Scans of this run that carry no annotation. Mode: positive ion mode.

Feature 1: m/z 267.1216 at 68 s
(75.0646 6)  (81.0710 4)  (89.0611 4)  (91.0555 10)  (93.0709 5)  (95.0503 10)
(95.0867 6)  (99.0456 5)  (99.0813 4)  (107.0862 6)  (109.0661 11)  (110.0721 6)
(111.0821 13)  (113.9651 10)  (120.0810 59)  (121.0658 4)  (121.0850 4)  (136.0635 11)
(139.0509 7)  (149.0608 6)  (162.0936 5)  (164.9996 20)  (166.0861 100)  (167.0713 7)
(167.0909 10)  (180.9977 18)  (207.1027 28)  (208.1011 4)  (209.0814 14)  (216.8935 5)
(221.1321 13)  (244.8893 13)  (245.0135 6)  (249.1259 16)  (251.1305 5)  (262.9671 100)

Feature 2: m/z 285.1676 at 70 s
(86.0975 10)  (87.0454 39)  (89.0610 41)  (90.9487 20)  (95.0502 15)  (95.0866 10)
(97.0658 11)  (99.0454 14)  (109.0659 9)  (112.0882 10)  (114.1039 14)  (116.0720 26)
(123.0445 11)  (125.0611 12)  (130.0987 14)  (133.0875 28)  (151.0766 11)  (155.0835 13)
(158.0941 9)  (167.0720 12)  (180.9951 10)  (182.1543 78)  (184.1719 14)  (191.0724 9)
(216.9898 42)  (228.1619 21)  (239.1488 44)  (240.1561 11)  (252.1732 11)  (261.9639 62)
(262.9667 100)  (263.9731 10)  (267.1609 39)  (268.1600 10)  (279.9697 76)  (280.9815 33)

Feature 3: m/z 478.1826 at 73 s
(113.0724 10)  (115.0880 4)  (123.0453 5)  (151.0409 10)  (159.0764 100)  (160.0814 3)
(176.1030 85)  (303.0916 18)

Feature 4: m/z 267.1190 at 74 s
(81.0710 5)  (93.0710 6)  (95.0503 5)  (95.0868 14)  (99.0450 10)  (99.0818 5)
(109.0659 7)  (110.0727 12)  (111.0815 5)  (113.9655 15)  (123.0449 5)  (123.0821 5)
(125.0610 6)  (136.0634 5)  (141.0009 5)  (147.0567 5)  (149.0971 5)  (162.0926 6)
(166.0887 7)  (167.0720 12)  (191.0724 6)  (191.1092 10)  (196.9921 5)  (207.0993 26)
(208.1006 13)  (209.0817 28)  (216.8934 7)  (227.0024 6)  (234.9045 7)  (244.8863 28)
(245.0108 100)  (246.0157 6)  (249.0264 5)  (249.1266 6)  (262.9694 7)  (263.0255 11)

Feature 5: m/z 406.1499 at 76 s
(87.0452 7)  (104.0721 27)  (123.0443 13)  (139.0408 9)  (147.0452 7)  (151.0390 53)
(152.0434 3)  (165.0564 7)  (193.0509 4)  (287.1501 4)  (303.0547 4)  (303.0861 100)
(304.0905 20)

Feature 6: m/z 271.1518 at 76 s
(81.0709 19)  (84.9608 19)  (85.0658 11)  (86.0976 14)  (90.0561 27)  (90.9493 11)
(95.0507 50)  (95.0865 25)  (97.0659 10)  (99.0455 34)  (100.0770 12)  (100.1133 17)
(107.0868 11)  (109.0294 11)  (109.0658 20)  (111.0456 10)  (114.0930 35)  (115.0882 13)
(119.0873 11)  (123.0455 16)  (123.0820 16)  (125.0610 13)  (139.0766 16)  (144.0669 11)
(149.0976 10)  (151.0403 13)  (153.0924 18)  (165.0918 12)  (172.0603 100)  (187.0301 11)
(202.1463 11)  (215.0920 13)  (227.1788 40)  (243.0569 11)  (253.1100 13)  (266.9152 10)

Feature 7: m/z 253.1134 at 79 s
(87.0454 4)  (95.0506 4)  (95.0870 3)  (99.0455 3)  (109.0661 4)  (110.0728 3)
(121.0413 5)  (193.0591 3)  (193.0835 100)  (194.0870 11)  (213.9258 7)  (223.0975 4)
(235.1091 12)

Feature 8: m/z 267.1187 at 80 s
(81.0711 7)  (84.0817 5)  (93.0710 7)  (95.0504 6)  (95.0867 7)  (99.0452 5)
(109.0662 12)  (109.1026 6)  (110.0717 34)  (111.0449 5)  (111.0815 5)  (113.9654 5)
(116.0721 6)  (121.0658 5)  (123.0448 5)  (125.0610 5)  (131.9753 5)  (139.0521 22)
(149.0972 6)  (167.0714 5)  (207.0701 5)  (207.0999 28)  (209.0609 8)  (209.0816 36)
(216.8939 13)  (224.1280 5)  (227.0048 5)  (227.0281 6)  (234.9045 7)  (244.8861 30)
(245.0105 100)  (246.0158 6)  (249.1191 14)  (251.1290 11)  (262.9702 6)  (263.0249 11)

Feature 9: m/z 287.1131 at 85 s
(81.0709 1)  (86.0979 5)  (87.0453 2)  (88.0768 2)  (90.9778 2)  (95.0508 4)
(95.0867 1)  (97.0662 3)  (99.0453 2)  (101.0612 1)  (104.1083 5)  (107.0870 4)
(109.0661 3)  (111.0456 4)  (115.0875 2)  (116.0724 8)  (121.0661 2)  (123.0457 15)
(123.0814 3)  (125.0614 2)  (127.0406 3)  (135.0442 13)  (139.0407 11)  (139.1133 3)
(143.1078 2)  (149.0972 1)  (151.0394 7)  (163.0414 5)  (165.0931 5)  (167.0711 1)
(175.1199 1)  (183.1014 8)  (226.0989 2)  (241.0786 4)  (259.0862 3)  (287.1133 100)

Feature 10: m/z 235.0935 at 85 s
(81.0710 7)  (90.9778 4)  (91.0554 4)  (95.0506 13)  (97.0659 4)  (99.0456 8)
(99.9882 3)  (105.0711 4)  (107.0867 4)  (109.0664 8)  (111.0815 5)  (113.9652 13)
(120.0826 11)  (121.0412 10)  (121.0665 9)  (122.0615 8)  (131.9752 5)  (137.0609 4)
(153.0923 4)  (155.1086 8)  (159.0818 4)  (161.0980 4)  (169.9343 5)  (172.1143 11)
(175.0772 4)  (179.1084 4)  (183.9137 7)  (190.0509 5)  (190.1255 100)  (191.1282 8)
(195.0658 4)  (201.9258 12)  (203.9409 8)  (213.0452 4)  (213.9226 44)  (231.9364 10)

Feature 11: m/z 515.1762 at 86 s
(127.0380 1)  (140.0699 8)  (220.0736 2)  (221.0783 2)  (283.1558 2)  (317.0895 14)
(318.0934 2)  (344.0039 5)  (375.6775 2)  (383.1359 1)  (515.1748 100)

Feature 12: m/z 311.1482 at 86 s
(85.0297 21)  (89.0607 9)  (91.0553 7)  (93.0709 6)  (95.0505 6)  (95.0615 6)
(95.0867 6)  (97.0297 8)  (97.0409 5)  (97.0662 5)  (99.0451 8)  (107.0862 5)
(109.0298 6)  (109.0655 6)  (110.0727 24)  (112.0875 9)  (121.0413 24)  (125.0610 7)
(125.0972 7)  (127.0404 5)  (137.0612 8)  (139.0405 17)  (139.0519 21)  (151.0389 100)
(156.0780 5)  (169.0512 7)  (209.0813 6)  (221.1669 8)  (265.0088 6)  (266.1906 34)
(267.1226 15)  (293.1163 13)  (293.1516 22)  (294.1838 5)  (295.1567 7)  (307.9716 5)

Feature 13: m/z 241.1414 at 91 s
(81.0705 12)  (83.0497 9)  (93.0703 10)  (95.0496 24)  (95.0861 14)  (97.0651 12)
(99.0445 26)  (101.0601 11)  (102.0917 9)  (107.0870 14)  (109.0650 15)  (111.0808 10)
(119.0855 8)  (121.1014 9)  (123.0807 17)  (125.0601 9)  (125.0962 8)  (135.0804 8)
(137.0961 10)  (149.0962 15)  (155.0702 7)  (165.0911 12)  (167.0692 12)  (181.0496 16)
(181.0854 14)  (183.1016 17)  (194.9435 9)  (195.1015 8)  (201.0207 11)  (205.0861 8)
(205.1217 8)  (207.1381 12)  (217.9597 8)  (223.0961 19)  (223.1364 11)  (241.1444 100)

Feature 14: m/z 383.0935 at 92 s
(85.0297 5)  (110.0726 7)  (120.0826 5)  (127.0402 6)  (136.0517 6)  (136.0771 4)
(139.0401 7)  (139.0511 4)  (140.0683 56)  (151.0763 4)  (163.0419 4)  (166.0885 5)
(181.0517 4)  (185.0441 8)  (187.1352 3)  (215.0337 17)  (220.0733 16)  (221.0779 28)
(222.0846 6)  (223.0984 4)  (233.0452 8)  (234.1241 26)  (246.9953 5)  (252.1343 100)
(253.1398 6)  (254.7122 5)  (323.1486 5)

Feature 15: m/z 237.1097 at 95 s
(83.0507 4)  (89.0602 11)  (95.0497 11)  (97.0662 4)  (99.0456 8)  (107.0873 5)
(109.0665 9)  (111.0456 4)  (111.0807 7)  (113.0613 6)  (119.0871 4)  (120.0824 4)
(123.0459 4)  (123.0821 6)  (125.0614 6)  (133.0877 5)  (135.0458 5)  (135.0821 6)
(137.0614 5)  (139.0412 4)  (147.0822 4)  (149.0982 5)  (153.0928 4)  (161.0986 8)
(163.0777 4)  (175.0773 5)  (177.0928 5)  (179.0727 6)  (179.1094 5)  (191.1094 4)
(193.0879 7)  (213.9223 7)  (220.0986 9)  (221.0838 6)  (221.1163 9)  (237.1095 100)

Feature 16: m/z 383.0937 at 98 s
(81.0710 1)  (89.0606 1)  (95.0502 1)  (97.0662 1)  (99.0452 1)  (110.0723 2)
(121.0413 1)  (137.0609 1)  (139.0403 3)  (140.0697 4)  (156.0780 1)  (171.1039 3)
(181.0507 1)  (185.0833 1)  (187.1349 1)  (202.9193 1)  (215.0321 8)  (217.1953 1)
(221.0822 1)  (223.9790 1)  (233.0423 8)  (234.1260 1)  (237.9590 3)  (241.9902 3)
(246.9965 6)  (249.0780 1)  (252.1380 3)  (316.0077 1)  (323.1538 1)  (325.1307 1)
(344.0042 8)  (346.0681 2)  (362.0130 1)  (365.1621 1)  (367.0851 1)  (383.0939 100)

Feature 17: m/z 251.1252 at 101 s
(81.0709 1)  (85.0662 1)  (86.0977 1)  (89.0612 1)  (93.0713 1)  (95.0505 1)
(99.0445 1)  (105.0712 1)  (107.0869 1)  (109.0651 1)  (111.0820 1)  (121.0664 1)
(123.0449 1)  (123.0821 1)  (125.0612 1)  (125.0977 1)  (133.1031 1)  (135.0821 1)
(139.0389 1)  (145.1028 1)  (149.0981 1)  (163.0769 1)  (189.0928 1)  (191.0723 1)
(192.0781 1)  (193.0874 1)  (195.1041 1)  (197.1199 1)  (205.0882 1)  (207.1035 1)
(217.0888 1)  (219.0686 1)  (223.0965 2)  (227.0252 1)  (235.0998 1)  (251.1252 100)

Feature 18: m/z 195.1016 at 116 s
(79.0556 8)  (81.0705 8)  (89.0603 13)  (91.0548 8)  (93.0704 14)  (95.0496 16)
(95.0859 8)  (99.0446 9)  (105.0714 11)  (107.0495 81)  (107.0859 12)  (108.0541 7)
(109.0651 15)  (119.0859 11)  (123.0806 8)  (125.0613 14)  (133.1030 8)  (135.0443 7)
(135.0805 48)  (137.0597 10)  (137.0961 16)  (138.0662 12)  (149.0963 10)  (151.0386 35)
(151.0754 12)  (151.1135 7)  (152.0593 10)  (154.0644 8)  (163.0753 58)  (167.0702 50)
(177.0907 7)  (179.0702 16)  (179.1063 8)  (180.0781 11)  (182.0574 7)  (195.1043 100)

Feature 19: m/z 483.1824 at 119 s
(78.9719 1)  (84.0458 1)  (84.0820 1)  (86.0980 6)  (95.0506 1)  (95.0618 1)
(97.0304 1)  (104.1083 2)  (123.0455 6)  (125.0974 1)  (132.1030 2)  (137.0610 3)
(139.0407 6)  (140.0699 7)  (148.0294 1)  (151.0388 12)  (162.1869 2)  (163.0416 2)
(165.0930 1)  (177.0568 5)  (178.0597 1)  (181.0512 5)  (184.0764 6)  (184.1721 6)
(197.1309 6)  (241.1440 7)  (243.1367 5)  (267.1245 7)  (280.1947 1)  (283.1536 3)
(303.0865 20)  (304.0937 2)  (323.1275 2)  (352.1894 1)  (483.1819 100)

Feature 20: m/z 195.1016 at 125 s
(81.0704 23)  (89.0602 22)  (91.0556 17)  (93.0703 40)  (95.0496 32)  (95.0860 20)
(97.0663 21)  (99.0445 27)  (105.0703 18)  (107.0495 34)  (107.0858 44)  (109.0664 37)
(109.1015 26)  (119.0857 23)  (121.0664 17)  (121.1029 17)  (123.0821 22)  (125.0598 21)
(131.0872 23)  (133.1013 20)  (135.0444 21)  (135.0805 95)  (137.0597 34)  (137.0961 59)
(139.0389 21)  (149.0960 50)  (151.0391 25)  (151.0756 20)  (151.1138 23)  (153.0931 32)
(159.0805 21)  (163.0755 18)  (167.0704 15)  (177.0908 49)  (179.1064 33)  (195.1040 100)

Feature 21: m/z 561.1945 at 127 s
(85.0297 1)  (86.0976 2)  (121.0662 1)  (123.0453 1)  (131.0505 1)  (139.0402 2)
(139.0765 1)  (144.0676 1)  (151.0403 1)  (167.0726 1)  (181.0507 1)  (185.0446 2)
(202.1100 1)  (220.1208 1)  (265.1444 1)  (281.1389 1)  (283.1543 1)  (309.1353 1)
(314.3216 1)  (368.1290 1)  (369.1349 1)  (398.1407 3)  (399.1405 13)  (400.1460 3)
(401.1648 1)  (481.2614 11)  (482.2742 2)  (561.1935 100)

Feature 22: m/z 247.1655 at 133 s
(83.0871 17)  (85.0412 100)  (87.0457 31)  (93.0715 14)  (95.0507 15)  (95.0872 26)
(98.0253 22)  (99.0457 23)  (103.0519 14)  (105.0715 15)  (109.0665 17)  (109.1030 16)
(115.0520 41)  (119.0873 14)  (123.0823 20)  (124.0887 31)  (131.0874 32)  (137.0981 13)
(143.0877 15)  (145.1033 38)  (154.1249 60)  (155.1091 22)  (159.0828 24)  (161.0985 24)
(171.1193 31)  (172.1359 35)  (173.0989 28)  (185.1353 17)  (187.0784 17)  (187.1148 14)
(188.1314 17)  (189.0939 83)  (189.1304 13)  (191.1096 41)  (231.1015 36)  (231.1420 29)

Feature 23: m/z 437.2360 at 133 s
(84.0821 1)  (85.0295 1)  (86.0977 1)  (95.0502 1)  (107.0507 1)  (137.0613 1)
(139.0403 1)  (139.0519 2)  (151.0408 1)  (166.1604 1)  (195.0794 1)  (298.2044 1)
(421.1897 1)  (437.2358 100)

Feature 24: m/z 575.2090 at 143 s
(86.0977 1)  (123.0455 1)  (137.0612 1)  (151.0403 1)  (181.0498 3)  (219.1041 1)
(235.0575 4)  (249.1124 2)  (287.0587 1)  (365.0902 1)  (369.0856 1)  (547.1435 2)
(575.2097 100)

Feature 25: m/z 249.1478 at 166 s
(81.0704 14)  (85.0653 15)  (93.0704 24)  (95.0496 14)  (95.0860 16)  (99.0445 24)
(105.0702 17)  (107.0859 19)  (109.0651 21)  (111.0807 16)  (119.0871 12)  (121.0649 15)
(123.0807 22)  (125.0963 24)  (131.0857 20)  (133.1012 24)  (135.0803 17)  (145.1012 22)
(147.1167 15)  (149.0962 15)  (151.1118 14)  (159.0804 32)  (161.0960 17)  (163.1115 15)
(169.1222 17)  (171.1190 13)  (173.0961 16)  (187.0754 21)  (189.0909 18)  (189.1273 20)
(191.1057 27)  (204.0777 14)  (231.1017 15)  (231.1377 25)  (233.1532 19)  (249.1504 100)

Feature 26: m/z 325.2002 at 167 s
(83.0497 4)  (85.0653 5)  (93.0703 6)  (95.0495 7)  (95.0860 6)  (97.0652 6)
(99.0444 14)  (107.0859 8)  (109.0651 10)  (109.1014 4)  (111.0807 5)  (119.0857 4)
(121.0398 7)  (121.1028 5)  (123.0806 9)  (125.0962 8)  (127.0770 5)  (135.0822 5)
(137.0597 9)  (137.0958 4)  (149.0981 5)  (151.0754 4)  (153.0909 6)  (161.0982 4)
(163.0753 7)  (165.0909 5)  (181.0495 9)  (188.1282 6)  (211.0755 13)  (261.0415 13)
(263.1107 5)  (291.1011 9)  (307.1609 5)  (309.1111 5)  (309.1783 5)  (325.2040 100)

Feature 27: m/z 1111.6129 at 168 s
(181.0508 1)  (1111.6078 100)

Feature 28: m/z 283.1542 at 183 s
(81.0704 14)  (83.0497 14)  (93.0704 20)  (95.0496 19)  (95.0860 28)  (97.0652 18)
(99.0445 78)  (101.0601 42)  (107.0859 20)  (109.0651 23)  (109.1015 15)  (111.0820 18)
(119.0871 15)  (121.0286 13)  (121.1028 15)  (123.0807 19)  (125.0964 13)  (127.1118 15)
(135.1186 18)  (137.0961 32)  (139.0752 14)  (145.1012 17)  (149.0982 13)  (163.1117 32)
(165.0909 17)  (179.1068 13)  (187.1117 14)  (205.1222 47)  (223.1328 69)  (227.1278 25)
(247.1327 56)  (248.1402 13)  (253.1055 46)  (265.1432 100)  (266.1503 19)  (283.1576 55)

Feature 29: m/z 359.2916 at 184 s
(83.0861 4)  (99.0445 4)  (101.0601 4)  (111.0444 3)  (111.0807 4)  (167.0704 4)
(181.0496 4)  (181.0856 4)  (238.2164 32)  (239.2199 6)  (256.2270 100)  (257.2302 21)
(359.2909 4)

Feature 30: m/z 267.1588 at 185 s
(81.0704 31)  (85.0654 19)  (93.0704 26)  (95.0496 28)  (95.0860 29)  (97.0652 23)
(99.0445 55)  (101.0602 17)  (107.0859 32)  (109.0650 34)  (111.0808 20)  (119.0857 21)
(121.0651 20)  (121.1014 30)  (123.0806 38)  (123.1171 19)  (125.0963 17)  (133.1012 21)
(135.0806 19)  (139.0770 18)  (145.1012 26)  (147.1168 20)  (149.0961 24)  (163.1117 24)
(167.1065 22)  (173.0985 18)  (183.1016 29)  (189.1270 21)  (191.1067 29)  (209.1170 30)
(231.1380 32)  (233.1537 22)  (245.0471 54)  (249.1157 28)  (249.1521 43)  (267.1613 100)

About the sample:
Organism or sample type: Homo sapiens
Mass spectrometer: Q Exactive
Preparation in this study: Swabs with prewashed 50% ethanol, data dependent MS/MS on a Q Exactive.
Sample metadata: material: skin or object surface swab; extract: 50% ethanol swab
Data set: MS Group 4 Person 4.1 through 4.4
